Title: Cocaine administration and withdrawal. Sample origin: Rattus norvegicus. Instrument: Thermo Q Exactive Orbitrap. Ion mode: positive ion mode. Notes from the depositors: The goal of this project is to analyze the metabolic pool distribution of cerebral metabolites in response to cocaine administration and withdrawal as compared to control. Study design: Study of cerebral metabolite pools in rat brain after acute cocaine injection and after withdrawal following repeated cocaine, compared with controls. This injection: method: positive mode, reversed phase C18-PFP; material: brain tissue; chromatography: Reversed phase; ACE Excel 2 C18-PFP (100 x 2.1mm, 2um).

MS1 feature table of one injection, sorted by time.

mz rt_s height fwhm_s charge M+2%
688.2 210 2.4e4 2 - -
136.2 210 1.0e5 3 - -
314.9 210 9.8e4 3 - -
376.3 210 8.7e4 3 - -
602.9 210 8.1e4 2 - -
603.8 210 7.8e4 4 - -
134.3 210 7.8e4 3 - -
448.1 210 6.8e4 3 - -
316.0 210 5.7e4 2 - -
579.1 210 5.1e4 2 - -
425.2 210 5.0e4 3 - -
358.5 210 4.0e4 2 - -
270.0 210 3.9e4 3 - -
332.1 210 3.9e4 3 - -
314.1 210 3.8e4 5 - -
436.9 210 3.8e4 3 - -
311.9 210 3.8e4 3 - -
240.1 210 3.6e4 3 - -
445.2 210 3.4e4 4 - -
581.1 210 2.9e4 2 - -
738.1 210 2.9e4 3 - -
684.2 210 2.6e4 4 - -
757.3 210 2.5e4 2 - -
688.7 210 2.5e4 4 - -
667.6 210 2.4e4 4 - -
610.6 210 2.4e4 3 - -
277.2 210 2.3e4 3 - -
563.0 210 2.3e4 2 - -
702.8 210 2.2e4 4 - -
778.1 210 2.1e4 3 - -
449.8 210 8.4e4 3 - -
202.1 210 6.6e4 5 - -
423.2 210 5.9e4 4 - -
415.3 210 4.8e4 2 - -
580.1 210 4.1e4 3 - -
674.1 210 3.7e4 3 - -
427.2 210 3.2e4 3 - -
435.7 210 2.5e4 4 - -
429.3 210 2.4e4 3 - -
414.5 210 2.2e4 2 - -
179.4 211 9.1e4 3 - -
215.2 211 4.0e4 4 - -
297.2 211 3.2e4 3 - -
249.4 211 2.8e4 3 - -
422.2 211 2.4e4 3 - -
670.4 211 6.0e4 2 - -
289.1 211 3.9e4 5 - -
849.5 211 3.4e4 5 - -
329.3 211 3.2e4 8 - -
810.3 211 3.1e4 4 - -
320.7 211 2.4e4 4 - -
214.0 212 8.5e4 3 - -
626.2 212 5.2e4 1 - -
835.2 212 4.6e4 2 - -
140.3 212 4.3e4 2 - -
718.9 212 4.2e4 2 1 -
117.2 212 4.2e4 4 - -
710.6 212 3.5e4 3 - -
834.4 212 3.5e4 2 - -
350.2 212 3.1e4 2 - -
176.3 212 2.7e4 3 - -
260.1 212 1.0e5 2 - -
276.3 212 2.3e4 2 - -
696.3 213 1.0e5 2 1 -
348.8 213 6.4e4 2 - -
666.8 213 4.4e4 2 - -
340.3 213 4.2e4 2 1 19
366.2 213 3.0e4 2 - -
390.3 213 8.4e4 2 - -
358.0 213 7.2e4 2 - -
218.0 213 5.7e4 5 - -
188.1 213 4.1e4 13 - -
391.3 213 3.7e4 3 - -
876.9 213 2.6e4 3 - -
299.1 213 2.3e4 5 - -
885.7 213 2.3e4 2 - -
95.3 213 7.8e4 8 - -
610.5 213 3.2e4 2 - -
416.3 214 5.0e4 3 - -
399.3 214 4.6e4 2 1 23
226.1 214 3.0e4 5 - -
686.1 214 2.5e4 4 1 -
761.9 214 2.4e4 3 1 -
824.6 214 3.3e4 2 - -
225.1 214 2.4e4 13 - -
995.0 215 1.0e5 2 - -
208.1 215 5.2e4 3 - -
343.2 215 1.0e5 2 1 17
224.1 215 4.1e4 12 - -
342.4 215 2.8e4 2 - -
468.1 215 2.3e4 4 - -
346.2 216 2.8e4 3 - -
884.3 216 2.7e4 3 - -
496.4 216 2.3e4 3 - -
306.2 216 9.5e4 2 1 -
884.8 216 8.8e4 3 - -
221.0 216 4.4e4 3 - -
786.6 216 4.1e4 3 - -
807.1 216 4.0e4 3 1 -
372.2 216 3.4e4 4 - -
369.3 216 3.0e4 2 - -
123.1 216 2.6e4 57 - -
290.1 216 2.3e4 3 - -
855.7 216 2.3e4 3 - -
370.9 217 9.6e4 2 - -
362.2 217 4.7e4 2 - -
886.3 217 3.3e4 3 - -
997.2 217 2.2e4 6 - -
740.4 217 7.7e4 2 1 -
382.0 217 5.9e4 2 - -
304.1 217 7.5e4 2 1 -
438.4 217 5.5e4 2 1 -
870.1 217 3.8e4 3 1 -
748.8 217 3.3e4 3 - -
318.2 217 3.1e4 2 - -
935.5 217 2.5e4 6 - -
429.9 217 2.2e4 1 - -
377.2 218 4.0e4 2 - -
174.2 218 3.8e4 12 - -
861.2 218 3.3e4 3 - -
911.3 218 2.2e4 3 - -
682.7 218 5.3e4 2 - -
144.3 218 2.9e4 8 - -
162.1 219 5.6e4 12 - -
518.4 219 3.7e4 3 1 -
273.2 219 4.9e4 5 - -
268.1 219 3.3e4 3 - -
235.1 220 4.0e4 3 - -
352.3 220 3.4e4 2 - -
251.2 220 2.6e4 6 - -
158.2 220 2.6e4 5 - -
394.2 220 4.3e4 2 1 20
403.8 220 5.8e4 2 1 -
207.0 220 3.5e4 12 - -
905.4 220 2.1e4 7 - -
460.3 221 5.9e4 2 - -
784.4 221 4.8e4 2 1 15
345.2 221 4.6e4 3 - -
287.1 221 3.4e4 4 - -
362.2 221 3.1e4 3 - -
346.2 221 2.8e4 3 - -
86.5 221 2.3e4 7 - -
270.1 221 2.2e4 8 - -
836.3 221 1.1e5 3 1 -
669.5 221 9.3e4 2 - -
141.2 221 3.3e4 6 - -
443.4 221 3.2e4 2 - -
836.7 222 1.1e5 3 - -
540.4 222 5.1e4 3 1 -
176.1 222 3.3e4 7 - -
674.2 222 3.0e4 2 - -
329.3 222 2.9e4 4 - -
974.0 222 2.5e4 2 - -
369.3 222 2.2e4 3 - -
121.2 222 3.3e4 9 - -
233.1 222 2.8e4 6 - -
913.1 222 5.5e4 3 1 -
990.4 222 2.6e4 2 - -
330.2 223 6.5e4 3 1 -
999.2 223 5.1e4 3 - -
904.6 223 3.3e4 3 - -
313.9 223 3.1e4 5 - -
998.6 223 7.7e4 4 - -
416.1 223 6.0e4 2 - -
990.9 223 4.6e4 3 - -
322.1 223 3.7e4 4 - -
311.1 223 2.8e4 4 - -
924.9 223 2.7e4 3 - -
913.8 223 2.6e4 14 - -
490.0 224 9.9e4 2 1 -
297.6 224 7.9e4 2 - -
400.1 224 6.9e4 3 - -
430.9 224 6.0e4 2 - -
416.9 224 5.4e4 3 - -
387.2 224 4.4e4 2 1 -
399.1 224 3.5e4 2 - -
933.2 224 3.5e4 3 1 -
989.8 224 3.4e4 3 - -
373.1 224 3.3e4 2 - -
318.2 224 3.2e4 2 - -
290.0 224 3.2e4 4 - -
863.9 224 3.0e4 2 - -
432.1 224 3.0e4 2 - -
459.0 224 2.9e4 2 - -
495.2 224 2.9e4 2 - -
880.4 224 2.3e4 5 - -
364.2 224 2.3e4 3 - -
673.8 224 2.2e4 4 - -
429.9 224 9.7e4 2 - -
407.1 224 9.3e4 2 1 -
406.2 224 6.5e4 2 - -
424.0 224 6.3e4 4 - -
321.0 224 6.2e4 2 - -
359.2 224 6.1e4 3 - -
190.0 224 5.8e4 2 - -
363.2 224 5.2e4 2 - -
425.9 224 4.6e4 2 - -
555.4 224 3.5e4 2 - -
393.3 224 3.4e4 2 - -
411.0 224 3.1e4 2 - -
